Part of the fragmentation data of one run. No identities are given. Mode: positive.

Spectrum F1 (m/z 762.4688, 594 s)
mz: [184.0716,185.0725,307.2196,332.1563,333.1653,334.1496,335.1619,336.1649,337.2688,376.1886,408.1941,409.1968,411.1985,760.4263]
intensity: [77,8,6,6,11,17,100,22,8,6,6,22,10,6]

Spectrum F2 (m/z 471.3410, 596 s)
mz: [95.0797,130.9944,173.0520,196.0561,196.9208,201.1139,209.0759,213.0885,315.2230,321.2711,322.2767,323.2805,469.3275,471.3388]
intensity: [1,1,1,1,1,1,1,1,1,11,3,1,1,100]

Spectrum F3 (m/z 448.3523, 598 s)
mz: [151.0729,152.0810,164.0803,189.0889,191.1039,192.1084,203.1067]
intensity: [8,11,22,10,100,12,5]

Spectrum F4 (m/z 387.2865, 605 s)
mz: [131.0487,135.0410,136.0448,151.0742,175.1077,176.0772,177.0897,187.1092,189.1233,191.1051,192.1084,205.1199,368.2500,369.2505]
intensity: [11,69,21,33,12,14,28,9,10,100,9,29,26,8]

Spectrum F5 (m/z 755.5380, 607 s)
mz: [125.0165,375.2471,376.2491,403.2778,404.2802]
intensity: [4,100,23,41,9]

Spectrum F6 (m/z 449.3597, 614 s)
mz: [121.0619,135.0789,151.0736,152.0788,164.0802,165.0898,176.0828,177.0893,189.0896,191.1040,192.1081,203.1042,205.1207,217.1211]
intensity: [4,7,100,12,6,6,5,24,11,65,8,8,29,6]

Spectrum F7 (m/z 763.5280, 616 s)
mz: [184.0712,393.2566,394.2609]
intensity: [22,100,25]

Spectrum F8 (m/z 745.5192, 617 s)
mz: [375.2460,376.2497,377.2507,393.2564,394.2632,403.2842]
intensity: [100,25,5,26,7,6]

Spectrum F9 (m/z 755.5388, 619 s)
mz: [375.2465,376.2501,401.2622,403.2775,404.2810]
intensity: [100,23,11,63,17]

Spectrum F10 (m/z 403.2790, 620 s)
mz: [117.9641,133.9755,135.1121,149.9811,164.9827,189.1004,246.9242,249.1061,249.9173,289.9394,339.2156,354.9425,401.2592,403.2773]
intensity: [4,5,4,7,5,4,4,4,4,4,4,4,23,100]

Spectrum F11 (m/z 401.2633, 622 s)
mz: [93.0690,105.0676,133.9755,163.1472,174.9876,197.0725,247.9254,257.1292,271.0578,293.1806,311.1851,329.2038,382.2773,401.2607]
intensity: [14,6,8,6,10,9,6,5,6,10,17,6,7,100]

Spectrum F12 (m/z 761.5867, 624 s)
mz: [184.0706,375.2511,376.2526,379.2778,380.2818,393.2595,402.2656,403.2773,405.2930,406.2970]
intensity: [29,5,7,100,21,8,5,13,51,14]

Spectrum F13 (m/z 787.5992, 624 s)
mz: [184.0709,401.2605,402.2636,403.2784,404.2798,405.2935,406.2981,433.2910]
intensity: [10,7,6,17,5,100,27,5]

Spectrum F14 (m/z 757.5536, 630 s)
mz: [379.2784,380.2812,401.2620,402.2650]
intensity: [24,5,100,25]

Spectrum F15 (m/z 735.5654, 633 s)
mz: [377.2618,378.2684,379.2782,380.2811]
intensity: [19,6,100,23]

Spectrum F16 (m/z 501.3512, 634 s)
mz: [97.0679,143.9292,163.1440,166.1068,179.1085,181.0847,279.1505,291.1618,295.1330,367.2183,498.3525,499.2425,499.3379,501.3491]
intensity: [4,4,6,3,4,5,4,3,4,4,6,4,26,100]

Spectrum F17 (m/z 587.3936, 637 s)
mz: [113.0591,201.0034,209.1169,218.1231,219.0147,333.2056,357.2062,358.2117,375.2170,376.2198,398.2560,398.7581,399.2135,417.2281]
intensity: [15,11,100,30,11,12,27,9,59,11,22,13,16,20]

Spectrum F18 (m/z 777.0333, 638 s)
mz: [209.1178,398.2545,398.7562,401.2623,402.2658]
intensity: [6,12,6,100,15]

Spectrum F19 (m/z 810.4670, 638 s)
mz: [184.0716,301.2490,330.1595,331.1665,332.1742,349.1785,362.1499,372.1707,373.1796,374.1805,433.1994,434.2028,492.2154,606.4039]
intensity: [41,28,29,19,13,29,13,39,100,19,26,13,11,25]

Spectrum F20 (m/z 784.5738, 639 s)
mz: [401.2622,402.2658,403.2693,404.2722,405.2934,406.2975]
intensity: [100,61,27,4,21,5]

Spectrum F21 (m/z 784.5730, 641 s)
mz: [401.2628,402.2658,403.2695,405.2939,406.2975]
intensity: [100,40,14,30,7]

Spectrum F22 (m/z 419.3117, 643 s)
mz: [137.0949,164.0814,165.0895,166.0931,205.1194]
intensity: [7,12,100,11,5]

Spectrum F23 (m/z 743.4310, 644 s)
mz: [107.0840,218.1242,247.1290,363.2836,397.2177,401.2618,402.2641,405.2903,406.2917,465.2105,466.2009,519.2867,520.2887,743.4247]
intensity: [3,4,5,5,3,66,27,20,4,18,3,25,9,100]

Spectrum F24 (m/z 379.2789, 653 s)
mz: [113.0587,119.0819,133.1009,145.1000,339.2217,377.2636,379.2784]
intensity: [9,4,6,4,7,100,75]

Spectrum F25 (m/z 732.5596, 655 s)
mz: [376.2700,377.2632,378.2668,379.2786,380.2823]
intensity: [8,47,9,100,10]

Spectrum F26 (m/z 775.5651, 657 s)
mz: [377.2597,379.2803,380.2828,419.2737,420.2768]
intensity: [6,29,8,100,27]

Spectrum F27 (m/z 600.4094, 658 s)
mz: [119.0858,133.0998,145.0980,159.1142,185.1327,203.1423,213.1207,233.1489,319.1902,320.1915,337.1607,337.2023,338.2071,598.5120]
intensity: [9,7,7,7,6,7,7,7,56,8,6,100,25,9]

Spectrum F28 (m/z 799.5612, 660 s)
mz: [403.2785,404.2833,419.2737,420.2774,421.2826]
intensity: [44,11,100,24,4]

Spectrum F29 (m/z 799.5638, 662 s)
mz: [403.2787,404.2825,419.2732,420.2773]
intensity: [36,10,100,25]

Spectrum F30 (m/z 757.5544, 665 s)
mz: [184.0715,377.2639,378.2658,403.2789,404.2819]
intensity: [6,42,10,100,26]

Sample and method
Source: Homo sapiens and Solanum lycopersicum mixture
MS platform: maXis
Sample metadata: material: mixture of human serum (NIST SRM 1950), human fecal extracts and tomato seedling extract; extract: 70/30 methanol/water, SPE Oasis HLB; serum percent: 20
Project: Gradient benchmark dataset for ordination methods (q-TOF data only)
